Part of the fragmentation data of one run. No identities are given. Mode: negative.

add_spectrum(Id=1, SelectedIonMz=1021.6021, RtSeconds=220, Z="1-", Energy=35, mzs=[102.9407, 105.9489, 116.8406, 119.1467, 132.8284, 135.1777, 135.8682, 147.1889, 167.9043, 329.8781, 615.9869, 625.1515, 684.2996, 871.5105, 931.5872, 975.5984], intensities=[4, 5, 5, 5, 5, 6, 7, 5, 6, 6, 8, 7, 11, 7, 8, 100])

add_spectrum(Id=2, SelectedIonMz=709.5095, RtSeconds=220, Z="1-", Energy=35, mzs=[93.0408, 132.9918, 220.0201, 303.1766, 379.2936, 420.3582, 421.3613, 439.3742, 664.5133], intensities=[6, 6, 6, 6, 7, 10, 9, 15, 100])

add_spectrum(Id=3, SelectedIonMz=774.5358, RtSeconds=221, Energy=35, mzs=[93.8831, 129.0824, 142.1769, 194.0950, 206.1247, 271.0750, 444.0861, 689.5199, 772.6507], intensities=[16, 26, 30, 32, 32, 36, 37, 100, 38])

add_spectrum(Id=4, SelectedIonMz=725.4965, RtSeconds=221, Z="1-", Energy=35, mzs=[112.9852, 130.0872, 186.1259, 289.8492, 343.4210, 364.1449, 432.3617, 446.3745, 450.3713, 464.3857, 480.3809, 601.1768, 624.5974, 659.5056, 679.5176, 689.5255, 725.5027], intensities=[8, 8, 8, 7, 8, 7, 22, 16, 12, 17, 10, 7, 8, 8, 22, 100, 60])

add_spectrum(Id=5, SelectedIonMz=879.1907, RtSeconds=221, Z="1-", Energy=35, mzs=[94.1139, 137.0283, 215.7497, 223.0272, 225.1418, 258.9105, 398.3026, 444.0830, 532.2362, 626.8611, 694.0200, 840.6238], intensities=[19, 28, 39, 100, 43, 40, 41, 45, 41, 42, 44, 43])

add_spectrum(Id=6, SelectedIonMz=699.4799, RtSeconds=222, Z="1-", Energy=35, mzs=[97.9520, 169.8327, 186.1246, 233.1738, 264.9358, 275.3354, 420.3611, 438.3717, 524.8666, 663.5090, 699.4865], intensities=[9, 12, 10, 9, 12, 9, 29, 27, 10, 100, 42])

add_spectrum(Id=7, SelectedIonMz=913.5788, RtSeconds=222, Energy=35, mzs=[128.1056, 132.9176, 257.1531, 324.9050, 491.3626, 502.1820, 598.3197, 647.5201, 731.1406, 913.5800], intensities=[7, 8, 28, 12, 10, 10, 11, 10, 10, 100])

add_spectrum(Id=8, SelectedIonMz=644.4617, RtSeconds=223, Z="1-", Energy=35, mzs=[108.9295, 142.8127, 508.3279, 538.8422, 598.4572, 636.3619, 644.4628], intensities=[10, 9, 19, 10, 82, 10, 100])

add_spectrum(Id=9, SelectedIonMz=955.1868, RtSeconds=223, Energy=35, mzs=[107.1025, 113.1288, 209.7838, 250.1623, 916.6051], intensities=[43, 40, 58, 61, 100])

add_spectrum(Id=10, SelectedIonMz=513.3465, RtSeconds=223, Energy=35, mzs=[103.1283, 107.0959, 113.1393, 116.0500, 270.0478, 368.2950, 378.9268, 495.3363, 513.3470], intensities=[11, 12, 9, 30, 12, 30, 12, 13, 100])

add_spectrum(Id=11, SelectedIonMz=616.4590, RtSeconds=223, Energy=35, mzs=[77.8774, 89.9415, 110.9026, 115.9263, 181.1527, 349.2822, 350.2357, 375.2382, 425.2608, 462.2856, 480.2956, 554.3138, 570.3455, 616.4601], intensities=[3, 4, 4, 4, 3, 4, 63, 11, 4, 8, 100, 7, 61, 54])

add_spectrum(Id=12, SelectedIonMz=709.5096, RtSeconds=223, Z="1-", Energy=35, mzs=[187.9946, 271.1119, 379.2841, 421.3637, 574.4052, 574.4512, 664.5130], intensities=[20, 16, 18, 23, 17, 34, 100])

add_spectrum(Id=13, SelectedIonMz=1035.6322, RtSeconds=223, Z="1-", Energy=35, mzs=[116.8868, 124.1076, 125.0787, 216.9115, 320.9451, 323.0064, 418.2069, 586.9415, 598.0677, 716.6641, 758.3358, 945.6033, 962.3608, 989.6258], intensities=[6, 6, 6, 7, 10, 10, 13, 8, 9, 10, 10, 38, 10, 100])

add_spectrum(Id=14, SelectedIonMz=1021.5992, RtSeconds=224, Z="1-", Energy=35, mzs=[100.0237, 113.0630, 190.0453, 192.9797, 200.2377, 207.1175, 242.9075, 470.5262, 495.6948, 611.5581, 684.3015, 975.5960], intensities=[3, 3, 4, 4, 5, 4, 5, 5, 6, 6, 9, 100])

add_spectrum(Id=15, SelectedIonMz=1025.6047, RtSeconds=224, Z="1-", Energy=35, mzs=[131.8718, 136.0205, 164.0708, 172.1081, 214.1188, 215.0813, 299.1328, 382.1046, 418.2078, 472.2596, 533.0615, 536.2469, 657.9456, 677.3229, 721.3545, 885.3202, 945.6035, 948.9739, 989.6290, 993.5598, 1016.1482, 1025.6042], intensities=[3, 4, 4, 7, 6, 5, 5, 5, 18, 5, 6, 12, 6, 9, 8, 6, 40, 6, 100, 6, 6, 8])

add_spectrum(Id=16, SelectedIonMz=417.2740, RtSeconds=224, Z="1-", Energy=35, mzs=[70.0492, 89.0066, 89.9895, 131.8761, 413.7291], intensities=[89, 96, 89, 100, 99])

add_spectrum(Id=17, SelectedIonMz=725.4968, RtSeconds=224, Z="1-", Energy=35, mzs=[130.0873, 132.0867, 166.0306, 173.0950, 180.0422, 185.1664, 384.9890, 425.6609, 446.3758, 464.3878, 545.7767, 677.7737, 679.5191, 689.5248, 725.5031], intensities=[10, 8, 10, 9, 8, 9, 9, 9, 34, 31, 9, 9, 24, 100, 69])

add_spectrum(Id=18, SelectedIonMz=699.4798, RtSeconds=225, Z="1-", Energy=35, mzs=[95.1070, 103.0564, 128.1152, 403.3555, 420.2194, 420.3607, 438.3693, 487.0454, 663.5070], intensities=[46, 45, 52, 47, 50, 62, 69, 56, 100])

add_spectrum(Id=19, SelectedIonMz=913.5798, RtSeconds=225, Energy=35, mzs=[107.9360, 109.0328, 116.0467, 194.1463, 238.9563, 281.7641, 303.7877, 304.6678, 451.9909, 473.5717, 484.3860, 705.4980, 816.3143, 913.5792], intensities=[7, 11, 8, 12, 12, 12, 14, 12, 14, 13, 13, 16, 14, 100])

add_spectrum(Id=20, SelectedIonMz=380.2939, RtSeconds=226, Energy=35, mzs=[97.9498, 116.0499, 143.0368, 165.8620, 170.0601, 195.9118, 212.1073, 254.0233, 259.2025, 312.2971, 380.2941], intensities=[1, 2, 2, 1, 1, 1, 1, 1, 1, 1, 100])

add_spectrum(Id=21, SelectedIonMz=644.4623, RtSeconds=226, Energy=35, mzs=[109.9115, 119.0884, 133.9141, 141.8968, 159.9064, 173.9890, 224.0060, 262.8128, 312.3431, 342.2162, 433.2366, 508.3248, 562.2786, 598.4586, 634.3250, 644.4632], intensities=[18, 21, 20, 21, 18, 18, 19, 21, 21, 19, 21, 27, 18, 59, 17, 100])

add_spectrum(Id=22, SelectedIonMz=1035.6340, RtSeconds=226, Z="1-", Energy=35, mzs=[109.9620, 164.9118, 366.4247, 418.2083, 486.3562, 486.4003, 629.8546, 677.3281, 927.5883, 945.6023, 989.6270], intensities=[4, 4, 5, 5, 4, 4, 5, 10, 6, 30, 100])

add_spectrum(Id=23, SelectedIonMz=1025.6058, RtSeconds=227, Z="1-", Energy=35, mzs=[109.9620, 136.0294, 172.1081, 193.8469, 214.1183, 237.7402, 289.1875, 368.7716, 418.2067, 536.2500, 593.8602, 677.3279, 721.3510, 830.7275, 927.5904, 945.6025, 989.6291, 1025.6047], intensities=[2, 2, 3, 2, 4, 3, 3, 3, 11, 7, 3, 7, 4, 3, 8, 30, 100, 5])

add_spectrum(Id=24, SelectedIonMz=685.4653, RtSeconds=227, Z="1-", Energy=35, mzs=[98.9332, 112.9845, 130.0864, 131.0150, 157.1337, 168.1132, 183.1135, 186.1232, 201.1224, 270.2180, 282.2781, 335.1531, 351.2980, 378.3754, 383.2274, 434.3725, 446.3746, 452.3836, 482.3934, 649.4880, 649.5501, 685.4646], intensities=[3, 3, 11, 3, 3, 7, 3, 5, 4, 4, 7, 3, 3, 3, 9, 48, 3, 43, 15, 100, 4, 62])

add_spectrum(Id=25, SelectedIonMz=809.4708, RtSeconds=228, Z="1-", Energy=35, mzs=[100.9329, 115.9200, 118.8782, 128.0276, 143.0358, 158.9745, 184.7740, 192.9229, 193.0256, 292.1064, 416.2023, 625.1484, 625.7227], intensities=[76, 43, 4, 4, 4, 100, 5, 5, 5, 6, 5, 6, 5])

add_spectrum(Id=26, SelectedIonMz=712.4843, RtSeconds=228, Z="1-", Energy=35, mzs=[88.8814, 136.9872, 328.0743, 358.7492, 384.4040, 649.4924, 712.4908], intensities=[35, 34, 36, 37, 34, 52, 100])

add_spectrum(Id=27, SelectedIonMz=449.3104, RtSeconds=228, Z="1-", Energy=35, mzs=[81.0594, 93.1112, 168.1374, 260.8210, 337.3441, 342.8192, 383.3517], intensities=[14, 16, 16, 16, 25, 17, 100])

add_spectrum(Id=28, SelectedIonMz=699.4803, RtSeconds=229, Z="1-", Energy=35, mzs=[83.0096, 129.1147, 129.1478, 357.1003, 413.0354, 434.3773, 459.3203, 648.2001, 663.5092, 699.4890], intensities=[23, 21, 30, 24, 27, 56, 26, 29, 100, 82])

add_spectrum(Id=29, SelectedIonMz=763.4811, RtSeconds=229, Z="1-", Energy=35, mzs=[112.9849, 122.1422, 123.0660, 153.8501, 271.7926, 323.0192, 334.1348, 627.5167, 678.5235, 717.5625], intensities=[100, 5, 6, 7, 8, 6, 8, 36, 10, 20])

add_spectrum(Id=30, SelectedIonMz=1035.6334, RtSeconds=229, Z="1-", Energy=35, mzs=[102.0777, 112.0302, 117.9189, 124.1208, 126.0291, 199.8384, 226.8824, 256.9801, 297.0714, 418.2066, 435.1128, 464.1298, 465.8408, 665.2455, 740.8213, 945.6042, 967.6613, 989.6235, 1009.5436], intensities=[4, 4, 5, 5, 5, 7, 6, 6, 7, 8, 7, 7, 7, 8, 8, 31, 8, 100, 9])

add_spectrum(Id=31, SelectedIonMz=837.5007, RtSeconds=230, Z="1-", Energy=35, mzs=[92.9409, 93.1061, 94.8997, 99.0994, 100.9329, 106.8840, 107.9937, 109.9547, 112.9277, 115.9201, 121.0099, 133.8790, 158.9745, 206.9352, 278.9367, 394.6906, 472.1178, 679.8223, 752.2503, 763.2838], intensities=[11, 10, 10, 10, 73, 11, 11, 11, 13, 24, 14, 13, 100, 16, 18, 20, 17, 19, 21, 18])

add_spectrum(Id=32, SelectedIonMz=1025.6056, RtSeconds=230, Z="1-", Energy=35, mzs=[107.0937, 277.1403, 310.0067, 473.1555, 500.1589, 677.3241, 762.3531, 777.9335, 783.7242, 945.6021, 989.6274], intensities=[4, 8, 7, 6, 7, 9, 8, 8, 7, 26, 100])

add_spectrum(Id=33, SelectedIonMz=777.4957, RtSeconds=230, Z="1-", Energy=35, mzs=[102.9763, 109.0517, 112.9849, 121.1127, 135.0501, 220.2711, 251.2051, 325.3269, 468.9227], intensities=[18, 20, 100, 21, 20, 28, 37, 32, 30])

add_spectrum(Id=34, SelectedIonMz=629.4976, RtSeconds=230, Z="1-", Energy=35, mzs=[149.0615, 154.0221, 171.0651, 192.0514, 270.7853, 358.8344, 368.2669, 421.4036, 439.4136, 519.4424, 611.4879, 629.4975], intensities=[1, 1, 1, 1, 1, 1, 1, 2, 5, 1, 2, 100])

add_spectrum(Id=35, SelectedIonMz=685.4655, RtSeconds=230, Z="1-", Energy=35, mzs=[130.0865, 168.1129, 186.1235, 201.1230, 270.2172, 282.2787, 351.2997, 383.2278, 434.3729, 452.3835, 464.3821, 482.3940, 507.3165, 649.4884, 685.4646], intensities=[8, 3, 4, 4, 3, 4, 3, 4, 34, 37, 4, 18, 2, 100, 51])

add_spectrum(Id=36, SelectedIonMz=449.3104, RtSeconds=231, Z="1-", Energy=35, mzs=[198.9247, 300.1057, 337.3459, 383.3517], intensities=[8, 6, 43, 100])

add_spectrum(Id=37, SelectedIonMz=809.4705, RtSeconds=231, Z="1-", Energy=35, mzs=[99.9246, 100.9329, 112.9413, 115.9200, 127.1366, 136.9068, 143.1463, 158.9746, 172.0846, 191.2281, 198.9569, 210.9809, 306.1405, 406.1036, 415.3746, 509.3476, 578.0059, 659.7962], intensities=[3, 70, 4, 51, 4, 4, 5, 100, 4, 5, 5, 6, 5, 6, 6, 6, 6, 6])

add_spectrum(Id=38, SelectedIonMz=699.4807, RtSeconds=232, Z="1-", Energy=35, mzs=[116.0719, 168.1147, 186.1253, 215.1406, 282.2813, 284.2343, 351.3021, 397.2466, 434.3762, 452.3875, 482.3983, 589.5067, 663.5093, 699.4863], intensities=[10, 6, 4, 2, 5, 3, 4, 8, 33, 30, 8, 2, 100, 60])

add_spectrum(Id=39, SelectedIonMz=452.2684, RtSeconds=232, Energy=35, mzs=[92.9278, 139.0269, 175.0046, 219.1228, 282.2811, 338.3489, 384.3549, 430.8001], intensities=[17, 17, 18, 15, 20, 38, 100, 16])

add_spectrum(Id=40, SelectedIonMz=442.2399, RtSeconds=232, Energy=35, mzs=[90.9691, 116.5825, 138.2745, 150.5614, 171.0152, 173.4021, 173.4113, 177.5800, 181.9223, 182.4173, 194.3297, 428.6384], intensities=[16, 14, 17, 15, 15, 100, 92, 16, 14, 15, 15, 15])

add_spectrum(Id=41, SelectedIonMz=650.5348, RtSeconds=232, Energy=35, mzs=[174.9552, 175.1566, 242.9418, 273.8754, 351.2379, 352.2322, 389.2000, 483.7931, 608.1194], intensities=[100, 38, 51, 49, 61, 54, 49, 58, 41])

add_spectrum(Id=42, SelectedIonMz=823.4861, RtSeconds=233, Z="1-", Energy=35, mzs=[100.9330, 111.9838, 115.9200, 148.9871, 158.9745, 211.0223, 222.9701, 314.7596, 464.8971, 619.4811], intensities=[61, 3, 42, 4, 100, 4, 4, 5, 4, 6])

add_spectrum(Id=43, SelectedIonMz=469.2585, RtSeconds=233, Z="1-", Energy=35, mzs=[67.9668, 112.9851, 116.0501, 116.0547, 174.1741, 327.3580, 333.0724, 352.2630, 423.1224, 446.9178], intensities=[31, 42, 47, 38, 34, 33, 100, 63, 65, 34])

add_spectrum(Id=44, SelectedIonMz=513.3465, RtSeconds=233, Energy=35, mzs=[112.9849, 116.0499, 132.0447, 144.0448, 146.0603, 368.2941, 396.2587, 396.2885, 513.3461], intensities=[4, 42, 13, 3, 4, 10, 4, 100, 89])

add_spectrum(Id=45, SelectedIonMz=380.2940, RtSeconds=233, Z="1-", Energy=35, mzs=[68.1009, 76.9963, 84.1132, 107.9841, 116.0497, 129.0954, 139.1702, 170.0597, 366.0277, 380.2940], intensities=[1, 1, 1, 1, 1, 1, 1, 2, 1, 100])

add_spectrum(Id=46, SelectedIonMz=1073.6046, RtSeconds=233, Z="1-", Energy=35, mzs=[102.8559, 124.8914, 129.0378, 174.8668, 186.8649, 203.0813, 207.1911, 253.9139, 536.2461, 543.7037, 579.4644, 648.2947, 809.5146, 849.9002, 982.9460, 993.6049, 1037.6289], intensities=[3, 3, 4, 5, 5, 7, 5, 5, 12, 6, 6, 6, 7, 6, 7, 20, 100])

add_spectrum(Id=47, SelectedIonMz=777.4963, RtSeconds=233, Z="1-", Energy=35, mzs=[89.9587, 112.9849, 140.0595, 211.9304, 386.4081, 403.0821, 635.1649], intensities=[5, 100, 9, 11, 12, 12, 12])

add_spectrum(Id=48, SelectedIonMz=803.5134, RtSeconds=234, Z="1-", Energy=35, mzs=[96.8605, 103.8575, 104.0510, 112.9849, 115.0788, 119.0383, 139.0062, 169.9117, 296.9321, 452.5362], intensities=[11, 12, 13, 100, 14, 18, 46, 18, 22, 24])

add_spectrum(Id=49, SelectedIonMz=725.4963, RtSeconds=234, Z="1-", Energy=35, mzs=[116.0719, 139.9255, 168.1147, 171.1502, 186.1243, 198.1251, 215.1397, 284.2350, 308.2955, 340.4179, 357.3559, 377.3186, 397.2464, 460.3927, 478.4032, 508.4139, 679.5993, 689.5252, 719.4580, 725.5025], intensities=[10, 2, 6, 3, 5, 2, 3, 4, 4, 2, 2, 6, 6, 30, 39, 11, 2, 100, 2, 61])

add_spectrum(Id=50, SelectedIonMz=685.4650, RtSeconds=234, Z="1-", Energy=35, mzs=[99.0513, 168.1131, 321.6860, 361.3108, 375.9354, 383.2285, 434.3730, 452.3836, 482.3952, 491.7137, 496.1053, 507.3220, 571.2762, 596.9502, 643.8214, 649.4883, 674.7682, 685.4649], intensities=[4, 6, 5, 5, 5, 11, 32, 37, 11, 5, 5, 5, 5, 6, 5, 100, 5, 46])

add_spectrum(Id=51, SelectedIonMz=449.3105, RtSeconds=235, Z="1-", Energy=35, mzs=[93.0836, 230.9021, 231.9957, 257.9295, 311.2928, 337.3469, 351.8228, 383.3517], intensities=[7, 6, 7, 8, 7, 43, 7, 100])

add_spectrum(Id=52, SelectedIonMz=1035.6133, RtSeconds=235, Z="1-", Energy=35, mzs=[109.9600, 130.0613, 236.1027, 365.1601, 425.1808, 528.3784, 554.2388, 657.4360, 697.3331, 822.5137, 860.5516, 989.6073], intensities=[2, 2, 3, 4, 3, 5, 5, 8, 5, 5, 3, 100])

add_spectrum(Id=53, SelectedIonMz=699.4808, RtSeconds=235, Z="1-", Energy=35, mzs=[116.0718, 168.1145, 186.1243, 282.2804, 284.2345, 328.2264, 351.3014, 397.2183, 397.2466, 434.3765, 452.3872, 482.3989, 589.5053, 663.5095, 699.4866], intensities=[7, 4, 3, 3, 3, 2, 3, 2, 8, 30, 28, 9, 2, 100, 57])

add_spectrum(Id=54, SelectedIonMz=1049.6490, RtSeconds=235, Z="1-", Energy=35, mzs=[127.1701, 154.9115, 159.1850, 164.0295, 282.1987, 331.2330, 351.3685, 398.0844, 418.2081, 418.4501, 432.1003, 481.2475, 512.1733, 691.3457, 706.2053, 760.5161, 773.4366, 834.4988, 959.6179, 959.7314, 1003.6436], intensities=[3, 4, 4, 3, 4, 4, 4, 4, 6, 4, 4, 4, 4, 5, 4, 4, 4, 6, 35, 6, 100])

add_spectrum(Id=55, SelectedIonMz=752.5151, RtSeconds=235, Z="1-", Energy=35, mzs=[129.1507, 192.8660, 228.8818, 368.2578, 383.3507, 689.5209, 698.2034, 716.5359, 752.5162], intensities=[18, 22, 25, 76, 35, 62, 24, 25, 100])

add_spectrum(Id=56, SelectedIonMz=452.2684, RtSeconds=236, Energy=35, mzs=[70.0109, 116.1439, 222.0146, 338.3502, 370.6971, 381.6979, 384.3553], intensities=[26, 28, 31, 47, 26, 35, 100])

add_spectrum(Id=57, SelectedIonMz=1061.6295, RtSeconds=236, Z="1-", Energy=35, mzs=[112.8501, 130.0613, 236.1028, 365.1594, 554.2373, 554.3930, 683.4512, 697.3340, 848.5310, 886.5635, 971.6227, 1015.6238], intensities=[2, 3, 4, 4, 3, 4, 3, 3, 5, 3, 2, 100])

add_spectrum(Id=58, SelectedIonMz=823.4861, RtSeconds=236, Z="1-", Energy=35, mzs=[91.0884, 100.9330, 102.0636, 115.9201, 135.9720, 156.8367, 158.9746, 203.9808, 237.2175, 327.1696, 352.6556, 406.6680, 594.3870, 612.6301, 619.4789, 789.3280], intensities=[4, 55, 6, 39, 6, 9, 100, 9, 8, 10, 8, 9, 10, 9, 16, 10])

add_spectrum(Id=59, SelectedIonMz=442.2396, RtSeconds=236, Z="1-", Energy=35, mzs=[117.8386, 130.0423, 242.8963, 289.0854, 329.8974, 358.4315, 377.2398], intensities=[83, 83, 85, 86, 88, 100, 90])

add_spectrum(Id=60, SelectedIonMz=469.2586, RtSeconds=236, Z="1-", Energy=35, mzs=[112.9849, 154.1837, 268.1406, 315.0611, 320.8027, 333.0718, 335.1388, 423.1209], intensities=[40, 35, 36, 40, 34, 100, 33, 85])

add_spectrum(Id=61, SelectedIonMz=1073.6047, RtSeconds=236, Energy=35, mzs=[107.8912, 118.8387, 189.8780, 247.2380, 270.9193, 287.9596, 325.7334, 453.2354, 536.2526, 689.5205, 993.6068, 1037.6289], intensities=[6, 6, 7, 9, 9, 8, 8, 9, 15, 45, 20, 100])

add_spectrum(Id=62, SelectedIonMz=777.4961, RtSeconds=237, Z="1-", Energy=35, mzs=[96.0046, 101.9724, 103.0089, 111.1215, 112.9849, 165.8917, 176.9484, 211.9641, 235.1243, 550.7969, 694.2783], intensities=[12, 10, 14, 12, 100, 15, 18, 17, 21, 19, 23])

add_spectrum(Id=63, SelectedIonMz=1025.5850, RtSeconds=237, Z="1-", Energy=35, mzs=[109.9558, 130.0613, 236.1027, 365.1601, 425.1807, 528.3796, 554.2385, 657.4357, 697.3322, 822.5129, 860.5488, 989.6077, 1025.5847], intensities=[2, 2, 3, 5, 3, 3, 6, 6, 4, 5, 3, 100, 8])

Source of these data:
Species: Homo sapiens
MS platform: Obitrap ID-X Tribrid
Study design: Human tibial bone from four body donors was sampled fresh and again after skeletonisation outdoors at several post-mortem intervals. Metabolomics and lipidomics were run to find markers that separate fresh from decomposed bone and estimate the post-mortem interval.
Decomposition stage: Skeletonised
Material: tibial bone
Time: 834 days post-mortem
Method: HILIC, negative ESI, metabolomics
Clinical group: deceased body donor
Study: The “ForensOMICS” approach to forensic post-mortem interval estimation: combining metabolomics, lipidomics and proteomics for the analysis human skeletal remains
